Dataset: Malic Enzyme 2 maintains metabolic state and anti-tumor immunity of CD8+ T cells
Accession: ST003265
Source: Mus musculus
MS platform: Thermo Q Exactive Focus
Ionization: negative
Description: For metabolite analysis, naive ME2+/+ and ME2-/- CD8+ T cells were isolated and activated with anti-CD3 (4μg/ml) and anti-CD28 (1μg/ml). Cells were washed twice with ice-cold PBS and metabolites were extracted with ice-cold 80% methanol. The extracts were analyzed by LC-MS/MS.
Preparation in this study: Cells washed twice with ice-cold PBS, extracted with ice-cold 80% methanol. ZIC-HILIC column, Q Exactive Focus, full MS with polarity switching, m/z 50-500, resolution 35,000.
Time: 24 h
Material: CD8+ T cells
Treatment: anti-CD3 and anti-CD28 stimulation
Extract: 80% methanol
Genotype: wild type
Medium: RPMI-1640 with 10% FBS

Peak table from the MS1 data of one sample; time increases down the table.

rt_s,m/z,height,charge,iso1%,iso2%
43,194.940,2.8e5,-,-,-
46,126.905,2.9e5,-,-,-
47,159.010,7.6e5,-,-,-
47,162.960,3.6e5,-,-,-
47,218.977,2.4e5,-,-,-
48,154.948,4.8e5,-,-,-
50,116.929,5.1e5,-,-,-
50,159.010,7.0e5,-,-,-
51,112.986,9.9e5,-,-,-
51,180.992,2.8e5,-,-,-
52,73.030,7.6e5,-,-,-
52,121.030,4.8e5,-,-,-
53,126.905,2.6e5,-,-,-
55,116.929,4.9e5,-,-,-
56,179.038,2.4e5,-,-,-
57,106.041,7.6e5,1,8,-
58,95.980,4.6e5,-,-,-
58,180.992,3.1e5,-,-,-
59,73.030,7.3e5,-,-,-
59,134.973,7.1e5,-,-,-
59,179.989,2.2e5,-,-,-
59,333.077,2.2e5,-,-,-
60,154.948,5.0e5,-,-,-
62,116.929,5.1e5,-,-,-
62,121.030,5.0e5,-,-,-
64,194.940,2.9e5,-,-,-
66,73.030,8.0e5,-,-,-
66,154.948,4.4e5,-,-,-
67,159.010,6.9e5,1,4,-
71,146.961,1.2e5,-,-,-
73,106.041,3.2e5,-,-,-
74,134.973,6.4e5,-,-,-
74,126.905,2.7e5,-,-,-
75,112.986,1.1e6,-,-,-
75,141.924,5.6e5,-,-,-
75,180.992,3.4e5,-,-,-
76,205.160,1.3e6,-,-,-
76,194.940,2.7e5,-,-,-
78,179.038,2.3e5,-,-,-
78,156.955,1.8e5,-,-,-
79,76.970,2.0e6,-,-,-
79,182.989,6.1e5,-,-,-
79,106.041,5.3e5,-,-,-
79,154.948,4.3e5,-,-,-
84,172.958,1.1e6,-,-,-
86,96.978,3.2e5,-,-,-
87,194.940,2.7e5,-,-,-
89,159.010,6.8e5,-,-,-
92,134.973,7.1e5,-,-,-
92,83.025,7.0e5,-,-,-
92,106.041,5.4e5,-,-,-
93,73.030,8.1e5,-,-,-
97,154.948,4.4e5,-,-,-
97,179.989,2.6e5,-,-,-
98,205.160,1.2e6,-,-,-
100,198.966,1.3e5,-,-,-
102,112.986,1.1e6,-,-,-
103,205.160,1.4e6,-,-,-
103,126.905,3.0e5,-,-,-
104,179.989,2.7e5,-,-,-
106,121.030,5.5e5,-,-,-
107,106.041,4.1e5,-,-,-
112,106.041,6.0e5,-,-,-
113,198.966,1.4e5,-,-,-
114,112.986,1.0e6,-,-,-
114,159.010,6.5e5,-,-,-
115,179.038,2.0e5,-,-,-
115,241.051,1.9e5,1,22,-
116,666.061,1.0e6,1,41,13
116,194.940,2.8e5,-,-,-
117,121.030,6.1e5,-,-,-
118,265.904,1.4e5,-,-,-
119,489.279,6.7e5,1,35,6
119,180.992,2.5e5,-,-,-
119,90.010,1.4e5,-,-,-
121,98.949,3.8e5,-,-,-
121,100.946,1.4e5,-,-,-
122,83.025,1.5e6,-,-,-
122,321.211,2.5e5,-,-,-
122,145.052,1.4e5,-,-,-
122,92.026,1.4e5,-,-,-
122,378.158,1.3e5,-,-,-
122,473.284,2.1e6,1,31,6
122,337.206,4.9e5,1,22,-
122,116.929,4.6e5,-,-,-
122,465.305,2.6e5,1,32,-
122,411.105,2.0e5,-,-,-
122,187.006,1.8e5,-,-,-
122,390.119,1.5e5,-,-,-
122,371.113,1.4e5,-,-,-
123,350.126,1.3e6,1,15,3
123,309.175,8.2e5,1,18,-
123,182.989,6.3e5,-,-,-
123,266.148,6.2e5,-,-,-
123,305.141,5.4e5,1,14,-
123,485.284,4.9e5,1,32,-
123,381.232,3.6e5,-,-,-
123,323.107,3.4e5,-,-,-
123,553.286,3.1e5,-,-,-
123,347.152,1.9e5,-,-,-
